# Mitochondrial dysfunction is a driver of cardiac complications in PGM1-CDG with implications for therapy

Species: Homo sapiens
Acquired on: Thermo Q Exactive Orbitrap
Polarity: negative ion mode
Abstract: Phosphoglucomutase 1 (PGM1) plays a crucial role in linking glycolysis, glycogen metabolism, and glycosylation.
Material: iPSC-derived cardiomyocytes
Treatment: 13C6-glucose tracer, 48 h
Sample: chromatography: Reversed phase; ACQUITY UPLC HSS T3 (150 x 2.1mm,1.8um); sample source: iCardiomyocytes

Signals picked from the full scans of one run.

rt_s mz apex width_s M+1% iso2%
1398 97.030 5.0e5 15 - -
1399 513.319 6.1e5 15 - -
1399 507.345 5.7e5 13 - -
1399 328.249 1.1e6 16 20 -
1399 390.151 6.9e5 15 - -
1400 270.244 6.1e6 16 19 -
1400 475.280 2.1e6 11 28 -
1400 481.293 2.0e6 12 - -
1400 244.119 7.3e5 22 - -
1400 401.266 4.9e5 14 - -
1400 270.135 2.8e6 12 15 -
1400 525.355 2.4e6 14 - -
1400 282.134 1.0e6 12 - -
1402 119.035 4.7e6 131 - -
1402 130.944 1.7e7 2 1 -
1402 526.359 7.0e5 14 - -
1402 482.296 5.3e5 12 - -
1403 438.286 6.4e5 12 - -
1403 164.084 4.7e5 19 - -
1403 222.150 2.2e6 19 - -
1403 256.119 7.9e5 17 - -
1403 468.345 4.8e5 14 - -
1404 528.330 5.4e5 16 31 -
1404 437.223 4.5e5 8 - -
1404 130.944 1.6e7 2 - -
1404 313.213 2.0e6 16 17 -
1404 226.154 9.0e5 4 - -
1404 300.145 6.1e5 51 - -
1404 527.408 6.0e5 13 31 -
1404 224.093 5.0e5 14 - -
1406 271.155 2.4e6 18 - -
1406 192.139 8.5e5 44 - -
1406 210.114 7.5e5 61 - -
1407 198.114 1.5e6 18 14 -
1407 130.944 1.5e7 13 - -
1407 314.197 1.4e6 22 20 -
1407 450.298 6.3e5 12 35 -
1408 224.149 7.5e5 17 - -
1409 226.153 9.1e5 22 - -
1410 338.270 5.6e5 17 - -
1410 223.145 5.4e6 17 - -
1411 509.361 7.3e5 19 30 -
1413 282.207 4.3e6 16 16 -
1413 379.296 2.2e6 12 24 -
1413 301.213 1.7e6 21 16 -
1413 241.192 9.0e5 17 - -
1415 85.030 1.3e6 18 - -
1415 252.161 1.3e6 58 15 -
1416 139.077 7.0e6 18 7 -
1417 199.098 6.4e5 16 - -
1417 253.156 2.7e6 25 13 -
1417 127.113 1.4e6 13 - -
1417 314.161 1.2e6 56 - -
1417 355.260 9.9e5 18 21 -
1417 230.140 8.2e5 17 - -
1418 264.197 7.7e5 16 - -
1418 116.929 8.9e6 11 - -
1418 196.098 2.8e6 14 13 -
1419 342.228 3.0e6 20 21 -
1419 221.130 6.6e5 15 - -
1419 226.140 5.8e5 5 - -
1421 130.944 1.6e7 9 - -
1421 329.244 8.5e5 27 19 -
1421 383.255 5.2e5 15 - -
1422 168.140 5.4e5 21 - -
1422 116.929 8.7e6 6 - -
1422 329.208 7.3e5 16 - -
1423 343.259 8.6e6 25 20 -
1423 206.119 1.5e6 20 - -
1423 283.239 1.4e6 20 18 -
1423 510.392 7.6e5 14 28 -
1423 319.215 5.3e5 22 - -
1423 295.202 1.2e6 17 - -
1424 99.009 4.5e5 37 - -
1425 296.186 2.2e6 27 19 -
1426 411.323 2.1e6 14 25 -
1426 523.340 5.4e5 18 34 -
1427 207.150 3.2e6 28 - -
1427 455.313 2.0e6 13 28 -
1427 264.137 6.0e5 14 - -
1428 212.166 8.9e6 20 13 -
1428 224.166 1.4e6 40 - -
1428 226.139 5.4e5 4 - -
1428 281.223 4.9e5 29 - -
1428 507.345 4.6e5 12 - -
1428 354.284 8.1e5 15 - -
1428 200.166 7.0e5 18 - -
1430 340.212 5.3e6 17 20 -
1430 220.098 5.2e5 12 - -
1431 214.145 4.0e6 31 12 -
1431 279.208 5.6e5 21 - -
1432 270.135 8.7e6 12 14 -
1432 199.134 9.4e5 26 - -
1433 355.223 4.9e5 15 - -
1435 213.113 1.1e7 11 12 -
1435 169.124 1.4e6 13 - -
1435 510.330 6.3e5 10 - -
1437 182.119 9.9e5 20 - -
1437 370.260 9.2e5 17 - -
1437 243.171 7.0e5 33 - -
1437 328.176 6.5e5 38 - -
1437 541.423 5.2e5 8 - -
1437 169.012 4.6e5 60 - -
1438 300.181 1.5e7 14 16 -
1438 240.161 1.3e7 15 14 -
1438 222.150 3.1e6 19 14 -
1438 286.166 2.0e6 20 18 -
1438 123.082 1.5e6 12 - -
1438 467.313 1.1e6 13 31 -
1438 224.093 7.6e5 12 - -
1438 180.103 7.3e5 15 - -
1438 215.129 3.2e6 13 14 -
1438 276.137 4.8e5 13 - -
1439 272.150 6.3e5 22 - -
1439 242.131 4.7e5 12 - -
1440 223.020 2.0e6 168 - -
1441 169.048 8.4e5 59 - -
1441 357.239 5.8e5 29 - -
1441 282.171 2.6e6 32 19 -
1441 129.092 1.5e6 41 - -
1441 242.132 1.1e6 7 - -
1441 114.093 1.1e6 28 - -
1441 370.187 8.2e5 16 23 -
1442 127.001 2.0e6 172 - -
1442 325.146 4.9e5 15 - -
1442 483.308 2.2e6 10 30 -
1442 342.064 2.1e6 13 13 -
1442 255.073 7.5e5 54 - -
1442 243.137 7.1e5 13 - -
1442 582.450 4.6e5 14 - -
1443 170.155 7.2e6 14 11 -
1443 485.287 4.2e6 9 26 -
1443 250.181 7.1e5 17 - -
1444 324.142 3.5e6 13 - -
1444 452.214 2.3e6 14 20 -
1444 198.150 1.1e6 21 - -
1444 485.324 9.8e5 11 29 -
1445 242.133 1.3e6 13 - -
1446 130.944 1.5e7 12 - -
1446 116.929 9.8e6 20 - -
1446 208.098 8.2e5 23 - -
1446 113.022 6.2e5 55 - -
1447 253.192 3.5e6 13 15 -
1447 208.134 2.9e6 14 14 -
1447 494.334 7.8e5 11 - -
1447 525.428 5.2e5 9 - -
1448 223.095 1.0e6 11 - -
1448 315.228 4.7e5 16 - -
1448 366.262 1.1e6 11 21 -
1448 354.191 4.7e5 13 - -
1449 242.146 1.1e6 6 - -
1449 275.205 5.2e5 13 - -
1449 242.149 4.8e5 13 - -
1449 225.113 4.7e5 20 - -
1450 294.171 4.1e6 11 15 -
1450 223.145 3.3e6 10 14 -
1450 526.166 4.8e5 10 - -
1450 443.386 4.4e5 10 - -
1451 130.944 1.6e7 6 - -
1451 274.202 3.7e6 12 - -
1451 297.218 5.8e5 12 - -
1451 513.355 4.6e5 13 - -
1451 328.212 2.4e6 13 18 -
1451 316.212 5.5e5 17 - -
1452 251.132 1.2e6 13 - -
1452 241.156 7.6e5 17 - -
1452 169.018 7.3e5 60 - -
1452 385.307 3.0e6 10 23 -
1452 283.104 1.3e6 62 - -
1452 344.207 7.3e5 25 - -
1453 330.228 2.0e6 10 20 -
1453 358.223 8.9e5 20 - -
1453 397.307 6.9e5 43 - -
1454 298.202 7.0e6 9 18 -
1454 209.067 3.2e6 47 6 7
1454 268.192 2.8e6 13 16 -
1454 270.207 1.5e6 10 16 -
1454 337.286 9.7e5 50 - -
1454 229.164 8.7e5 13 - -
1454 197.118 7.9e5 11 - -
1454 281.187 7.5e5 15 - -
1454 280.155 4.7e5 47 - -
1455 73.030 1.6e7 3 - -
1455 270.088 1.7e6 48 16 -
1455 437.223 7.0e5 3 - -
1456 302.197 2.3e6 9 17 -
1456 511.412 4.7e5 9 - -
1456 552.439 4.6e5 16 - -
1457 226.138 3.0e6 9 - -
1457 441.334 7.8e5 10 - -
1457 469.329 2.5e6 10 - -
1457 455.313 2.0e6 27 35 -
1457 497.360 1.6e6 12 29 -
1457 226.234 5.1e5 4 - -
1458 270.171 4.4e6 24 - -
1458 418.263 4.7e5 7 - -
1459 436.219 1.4e7 17 17 6
1459 297.182 1.5e6 15 19 -
1459 322.132 1.4e6 21 - -
1459 495.344 1.3e6 22 30 -
